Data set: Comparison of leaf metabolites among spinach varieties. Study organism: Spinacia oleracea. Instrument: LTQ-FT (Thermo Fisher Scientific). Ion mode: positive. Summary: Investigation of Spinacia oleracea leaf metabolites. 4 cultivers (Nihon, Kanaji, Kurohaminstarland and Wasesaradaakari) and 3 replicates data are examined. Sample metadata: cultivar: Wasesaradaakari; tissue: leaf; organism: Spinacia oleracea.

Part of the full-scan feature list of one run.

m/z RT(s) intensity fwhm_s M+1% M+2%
1112.593 2415 8.5e3 18 - -
790.207 2415 7.8e3 10 - -
766.538 2415 7.1e3 37 - -
516.295 2416 2.0e4 10 - -
415.216 2416 1.6e4 10 - -
520.347 2416 1.5e4 10 - -
915.604 2416 1.5e4 104 - -
432.227 2416 1.3e4 12 - -
754.555 2416 6.1e3 38 - -
432.246 2416 6.0e3 8 - -
266.232 2418 2.4e4 7 - -
378.285 2418 5.4e3 12 - -
249.206 2420 1.4e4 94 - -
818.410 2421 7.3e3 15 - -
837.549 2423 1.8e4 118 - -
747.517 2423 1.1e4 12 - -
1074.338 2423 7.7e3 12 - -
757.587 2423 6.4e3 28 - -
338.341 2425 5.1e4 14 - -
469.353 2427 4.1e4 81 39 -
266.232 2427 3.3e4 16 - -
933.634 2427 2.1e4 116 43 -
1132.737 2427 2.0e4 69 - -
1123.592 2427 1.4e4 11 - -
280.248 2427 9.0e3 21 - -
224.185 2427 8.0e3 16 - -
1125.681 2427 7.1e3 20 - -
143.118 2427 7.0e3 23 - -
497.311 2429 3.7e4 11 - -
784.475 2429 1.1e4 41 - -
378.269 2429 4.9e3 47 - -
1073.838 2431 1.6e4 62 - -
551.351 2431 9.8e3 40 - -
540.597 2434 4.4e3 27 - -
391.284 2436 7.0e3 19 - -
643.587 2436 6.6e3 25 - -
188.019 2438 8.4e3 32 - -
932.583 2438 5.3e3 18 - -
782.535 2438 5.0e3 24 - -
378.283 2438 4.9e3 33 - -
1073.589 2440 1.1e4 45 63 -
540.620 2440 5.2e3 23 - -
714.479 2441 4.5e3 29 - -
1431.779 2443 8.2e3 16 - -
743.541 2443 6.4e3 19 - -
304.636 2443 5.8e3 14 - -
753.551 2445 1.6e4 82 - -
812.419 2445 9.1e3 17 - -
540.600 2445 6.5e3 17 - -
1133.740 2447 1.1e4 74 - -
810.933 2448 8.8e3 19 - -
784.586 2448 6.9e3 45 - -
1365.827 2448 5.5e3 14 - -
784.429 2450 8.8e3 14 - -
727.361 2450 4.7e3 26 - -
1074.339 2452 9.1e3 31 - -
236.184 2453 3.4e4 27 - -
359.076 2453 9.1e3 76 - -
378.780 2453 6.0e3 47 - -
781.574 2455 8.3e3 26 - -
754.555 2455 5.6e3 19 - -
783.560 2455 5.3e3 17 - -
757.586 2457 7.0e3 41 - -
266.232 2459 2.6e4 27 - -
520.330 2459 1.3e4 12 - -
304.641 2459 9.2e3 88 - -
540.967 2459 4.7e3 13 - -
380.023 2459 4.2e3 12 - -
541.281 2460 2.3e4 31 - -
1364.824 2460 7.9e3 17 - -
339.350 2460 3.7e3 12 - -
1139.651 2462 2.3e4 90 - -
591.498 2462 1.7e4 112 - -
353.269 2464 1.9e4 10 - -
532.336 2464 9.6e3 12 - -
189.018 2464 7.3e3 40 - -
723.515 2464 5.7e3 17 - -
1123.594 2465 1.2e4 7 77 -
810.433 2465 1.0e4 73 - -
541.615 2465 9.5e3 17 - -
1123.677 2467 3.1e4 89 64 -
592.501 2467 7.7e3 42 - -
934.635 2467 6.8e3 12 - -
610.266 2467 4.5e3 26 - -
810.950 2467 3.4e3 12 - -
1159.658 2469 2.1e4 22 - -
142.097 2469 1.5e4 17 - -
643.586 2469 7.6e3 34 - -
716.513 2469 7.4e3 14 - -
1431.448 2469 7.1e3 10 - -
1160.995 2471 1.2e4 28 - -
768.553 2471 1.0e4 73 - -
280.248 2471 8.2e3 19 - -
378.271 2471 6.1e3 23 - -
1160.661 2472 2.8e4 22 - -
541.281 2472 1.9e4 33 - -
756.583 2472 1.2e4 103 - -
266.232 2474 2.5e4 41 - -
361.092 2477 9.3e3 56 - -
854.576 2477 6.6e3 19 - -
932.630 2479 3.0e4 264 - -
1159.993 2479 2.9e4 31 110 -
810.400 2479 2.0e4 13 - -
1140.654 2479 1.5e4 83 - -
1103.702 2479 9.1e3 20 - -
378.030 2480 1.8e4 40 - -
757.573 2480 1.3e4 137 39 -
843.453 2480 9.1e3 44 - -
612.288 2480 6.2e3 13 - -
754.538 2482 2.1e4 149 - -
811.919 2484 2.2e4 119 - -
693.448 2484 1.3e4 33 - -
784.586 2484 9.9e3 18 - -
236.184 2485 3.3e4 22 - -
142.097 2485 1.6e4 29 - -
728.522 2485 1.0e4 39 - -
1364.825 2485 8.0e3 11 - -
551.351 2487 1.2e4 14 - -
143.118 2487 6.2e3 29 - -
804.539 2487 6.0e3 11 - -
782.545 2488 1.1e4 14 - -
711.495 2490 1.3e4 27 - -
553.595 2490 8.7e3 16 - -
194.473 2491 1.4e4 7 - -
389.270 2491 1.2e4 21 - -
838.553 2491 8.2e3 49 - -
779.573 2491 7.2e3 15 - -
599.409 2493 3.9e4 12 38 -
291.710 2493 2.8e4 10 42 -
291.704 2493 2.6e4 12 57 -
291.712 2493 2.1e4 12 56 -
359.076 2493 1.1e4 18 - -
758.530 2493 4.7e3 9 - -
291.702 2494 1.8e4 12 51 -
755.540 2494 1.2e4 10 - -
292.212 2496 1.0e4 13 - -
633.415 2496 1.0e4 12 - -
378.271 2496 6.3e3 19 - -
188.019 2497 6.6e3 23 - -
731.541 2498 2.5e4 165 - -
378.284 2498 5.9e3 34 - -
730.511 2498 4.6e3 7 - -
390.278 2500 2.7e4 37 48 -
810.935 2500 1.2e4 20 - -
712.498 2500 8.7e3 11 - -
745.557 2500 7.1e3 21 - -
304.641 2501 8.1e3 23 - -
540.598 2501 5.6e3 11 - -
610.212 2501 5.4e3 17 - -
592.501 2503 9.7e3 36 - -
377.032 2503 5.1e3 8 - -
394.324 2504 7.7e3 14 - -
732.545 2504 6.1e3 18 - -
780.456 2504 5.2e3 12 - -
541.281 2506 1.9e4 58 - -
188.019 2506 1.0e4 21 - -
780.493 2508 1.8e4 24 - -
609.300 2508 1.0e4 86 - -
454.284 2508 7.6e3 8 - -
142.097 2509 1.4e4 8 - -
338.334 2509 7.5e3 29 - -
469.353 2511 2.4e4 49 50 -
389.271 2511 1.8e4 20 - -
410.255 2511 6.5e3 8 - -
758.528 2511 4.9e3 12 - -
810.398 2512 1.1e4 18 - -
236.184 2514 4.0e4 21 - -
254.175 2514 2.4e4 9 - -
142.097 2514 1.9e4 54 - -
607.265 2514 1.8e4 167 - -
778.477 2514 1.4e4 23 - -
213.148 2514 1.1e4 6 - -
926.530 2515 1.0e4 8 - -
249.206 2517 1.1e4 25 - -
730.513 2517 5.9e3 9 - -
741.525 2518 9.0e3 27 - -
782.589 2518 5.7e3 8 - -
389.771 2520 1.1e4 15 - -
781.495 2520 1.1e4 32 - -
551.351 2520 1.1e4 30 - -
409.754 2521 1.5e4 35 - -
390.278 2523 3.2e4 26 45 -
1495.690 2523 1.5e4 92 - -
376.042 2524 2.6e4 15 - -
779.480 2524 9.6e3 20 - -
818.412 2524 9.4e3 15 - -
408.746 2526 1.8e4 11 - -
304.641 2526 9.9e3 9 - -
743.541 2526 9.3e3 11 - -
389.772 2527 1.4e4 20 - -
390.286 2529 1.3e4 21 - -
843.455 2529 1.2e4 46 - -
728.522 2529 9.8e3 27 - -
610.210 2529 5.9e3 12 - -
390.779 2530 1.5e4 15 - -
266.232 2532 3.3e4 23 - -
778.477 2532 1.7e4 23 - -
249.206 2534 1.5e4 21 - -
389.266 2534 1.5e4 14 - -
780.464 2534 5.6e3 20 - -
